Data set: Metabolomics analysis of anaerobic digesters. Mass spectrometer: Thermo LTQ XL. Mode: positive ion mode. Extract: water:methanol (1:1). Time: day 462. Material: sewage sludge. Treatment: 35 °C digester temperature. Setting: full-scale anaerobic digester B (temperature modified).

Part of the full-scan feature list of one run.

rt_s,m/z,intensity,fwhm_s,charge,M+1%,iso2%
516,118.086,2.2e4,6,-,-,-
516,340.163,1.4e4,13,-,-,-
516,350.174,1.3e4,23,-,-,-
516,105.042,1.0e4,16,-,-,-
516,109.076,1.0e4,13,-,-,-
516,123.094,9.1e3,13,-,-,-
516,303.031,9.0e3,23,-,-,-
517,302.207,7.4e4,36,1,18,-
517,348.290,4.4e4,13,1,35,-
517,204.102,8.5e3,10,-,-,-
518,64.015,2.3e5,4,-,-,-
518,497.312,2.5e4,4,-,-,-
518,533.340,2.5e4,18,-,-,-
518,543.805,1.4e4,19,-,-,-
518,213.160,1.0e4,18,-,-,-
519,316.223,8.7e4,13,1,19,-
519,117.113,2.6e4,7,-,-,-
519,223.107,2.3e4,6,-,-,-
519,146.095,1.3e4,4,-,-,-
519,254.157,9.3e3,25,-,-,-
520,143.048,2.0e4,13,-,-,-
520,519.324,1.7e4,5,2,61,-
520,229.155,1.4e4,35,-,-,-
520,166.116,1.1e4,26,-,-,-
520,533.841,2.1e4,5,-,-,-
520,112.895,9.5e3,16,-,-,-
520,588.882,9.0e3,9,-,-,-
521,64.015,2.7e5,5,-,-,-
521,126.021,5.5e4,15,-,-,-
521,158.153,1.2e4,14,-,-,-
521,507.776,8.8e3,10,-,-,-
522,60.044,3.0e5,7,-,-,-
522,130.159,1.6e5,40,-,-,-
522,330.042,3.0e4,20,-,-,-
522,555.353,2.1e4,22,2,65,-
522,417.270,1.2e4,12,-,-,-
522,243.287,8.2e3,11,-,-,-
523,130.097,2.8e4,9,-,-,-
523,403.255,9.0e3,10,-,-,-
523,305.087,8.4e3,5,-,-,-
524,332.218,5.3e4,30,-,-,-
524,318.202,3.8e4,18,-,-,-
524,164.116,1.9e4,22,-,-,-
524,286.129,1.2e4,17,-,-,-
524,413.275,1.1e4,31,-,-,-
524,354.179,1.1e4,10,-,-,-
524,437.240,8.4e3,8,-,-,-
525,268.097,3.1e4,11,-,-,-
525,541.337,1.5e4,22,-,-,-
525,565.817,1.1e4,17,-,-,-
526,268.103,3.6e4,63,-,-,-
526,207.159,2.0e4,5,-,-,-
526,204.995,9.1e3,12,-,-,-
526,107.055,8.1e3,10,-,-,-
527,286.107,3.9e4,17,-,-,-
527,577.366,2.0e4,15,2,82,-
527,274.274,8.7e3,7,-,-,-
527,187.036,8.6e3,20,-,-,-
528,217.154,1.9e5,10,1,8,-
528,86.096,1.0e5,13,-,-,-
528,345.213,1.9e4,16,-,-,-
528,334.179,1.3e4,13,-,-,-
528,553.208,9.5e3,10,-,-,-
528,98.975,8.1e3,12,-,-,-
529,269.098,9.0e3,13,-,-,-
529,551.802,8.2e3,22,-,-,-
529,153.032,2.4e4,22,-,-,-
529,387.260,1.7e4,16,-,-,-
529,294.144,1.0e4,21,-,-,-
530,60.044,3.1e5,23,-,-,-
530,609.844,1.6e4,20,-,-,-
530,182.031,9.4e3,26,-,-,-
531,130.108,4.5e4,7,-,-,-
531,373.244,3.9e4,18,-,-,-
531,599.881,2.1e4,7,-,-,-
531,114.091,1.8e4,15,-,-,-
531,269.101,1.2e4,22,-,-,-
531,204.016,8.7e3,7,-,-,-
532,253.118,2.4e4,9,-,-,-
532,384.081,1.7e4,15,-,-,-
532,342.239,1.4e4,10,-,-,-
532,366.202,9.3e3,8,-,-,-
532,320.164,8.8e3,27,-,-,-
533,64.015,2.8e5,12,-,-,-
533,140.001,1.2e5,23,-,-,-
533,237.123,4.4e4,9,-,-,-
533,60.055,2.9e4,5,-,-,-
533,573.815,1.2e4,9,-,-,-
533,429.270,1.2e4,13,-,-,-
533,60.057,1.1e4,6,-,-,-
534,251.106,1.5e4,11,-,-,-
534,563.350,1.4e4,15,-,-,-
534,164.125,1.0e4,41,-,-,-
535,599.379,1.5e4,20,1,42,-
535,403.255,1.2e4,35,-,-,-
535,449.216,1.0e4,22,-,-,-
535,472.312,8.2e3,24,-,-,-
535,129.102,8.0e3,16,-,-,-
536,280.129,1.8e4,14,-,-,-
536,389.239,1.3e4,24,-,-,-
536,199.001,1.2e4,15,-,-,-
536,571.219,9.0e3,11,-,-,-
536,374.247,8.9e3,16,-,-,-
537,288.191,3.0e4,37,-,-,-
537,114.091,1.4e4,12,-,-,-
538,165.109,2.3e5,13,1,4,4
538,132.099,8.6e3,11,-,-,-
538,112.895,8.3e3,16,-,-,-
538,104.992,1.6e4,17,-,-,-
538,309.098,1.5e4,23,-,-,-
538,77.071,9.8e3,7,-,-,-
539,286.098,1.5e4,41,-,-,-
539,215.139,1.3e4,15,-,-,-
539,340.163,9.7e3,9,-,-,-
539,164.140,8.6e3,17,-,-,-
540,164.107,4.7e4,6,-,-,-
540,268.097,3.4e4,12,-,-,-
541,233.149,3.5e5,11,1,7,-
541,326.067,3.0e4,24,-,-,-
541,81.988,2.9e4,41,-,-,-
541,621.392,2.5e4,4,2,46,-
541,139.050,1.3e4,20,-,-,-
541,631.858,1.3e4,17,-,-,-
541,251.106,9.4e3,14,-,-,-
541,196.918,8.4e3,17,-,-,-
541,286.184,8.3e3,14,-,-,-
542,181.028,1.3e5,94,-,-,-
542,675.883,9.8e3,13,-,-,-
542,687.433,9.1e3,10,-,-,-
542,653.870,8.8e3,17,-,-,-
543,242.088,9.6e3,7,-,-,-
544,221.095,2.4e4,9,-,-,-
544,304.186,1.9e4,22,-,-,-
544,146.094,1.3e4,16,-,-,-
544,406.202,9.2e3,23,-,-,-
545,140.001,1.8e5,41,-,-,-
545,182.081,1.0e5,12,1,8,-
545,158.012,2.3e4,42,-,-,-
545,60.057,1.5e4,28,-,-,-
545,283.128,1.1e4,22,-,-,-
546,117.113,2.7e4,8,-,-,-
546,98.975,1.1e4,28,-,-,-
546,643.406,1.1e4,15,2,91,-
546,195.043,1.2e4,16,-,-,-
546,204.016,1.1e4,30,-,-,-
546,390.300,1.1e4,17,-,-,-
546,162.149,8.4e3,12,-,-,-
547,64.015,3.5e5,17,-,-,-
547,150.058,7.4e4,7,-,-,-
547,171.112,1.1e4,11,-,-,-
547,286.044,8.6e3,13,-,-,-
548,165.109,1.1e5,9,-,-,-
548,286.106,5.2e4,9,-,-,-
548,319.136,1.9e4,15,-,-,-
548,199.001,1.5e4,13,-,-,-
548,593.201,1.3e4,9,-,-,-
548,116.081,1.2e4,9,-,-,-
548,96.921,1.1e4,15,-,-,-
548,665.419,8.9e3,15,-,-,-
549,256.973,1.2e4,40,-,-,-
549,269.113,9.8e3,14,-,-,-
549,455.348,9.5e3,31,-,-,-
549,324.060,9.3e3,14,-,-,-
549,77.071,8.0e3,13,-,-,-
550,130.159,2.2e5,18,-,-,-
550,330.042,2.2e4,20,-,-,-
550,289.112,1.8e4,29,-,-,-
550,146.095,1.5e4,9,-,-,-
550,275.110,1.3e4,19,-,-,-
550,138.938,1.2e4,43,-,-,-
550,571.220,1.0e4,10,-,-,-
550,488.245,9.9e3,10,-,-,-
551,117.113,3.8e4,23,-,-,-
551,86.096,3.7e4,6,-,-,-
551,153.090,2.5e4,23,-,-,-
551,335.110,2.1e4,6,-,-,-
551,334.197,1.6e4,14,-,-,-
551,286.097,1.6e4,17,-,-,-
551,392.316,1.4e4,13,-,-,-
551,247.166,1.4e4,9,-,-,-
551,479.276,1.1e4,17,-,-,-
551,144.982,9.8e3,4,-,-,-
551,60.349,8.9e3,52,-,-,-
552,136.940,8.6e4,44,-,-,-
552,326.067,3.6e4,15,-,-,-
552,359.229,3.1e4,22,-,-,-
552,237.945,1.5e4,9,-,-,-
552,328.223,1.0e4,12,-,-,-
552,676.386,8.0e3,12,-,-,-
553,325.073,6.2e4,19,-,-,-
553,286.120,4.7e4,9,-,-,-
553,164.106,3.3e4,3,-,-,-
553,104.992,2.2e4,37,-,-,-
553,363.162,1.5e4,18,-,-,-
553,256.964,1.3e4,20,-,-,-
554,158.996,6.5e4,43,-,-,-
554,286.107,5.1e4,8,-,-,-
554,223.107,1.5e4,14,-,-,-
555,81.988,3.0e4,12,-,-,-
555,288.119,2.1e4,9,-,-,-
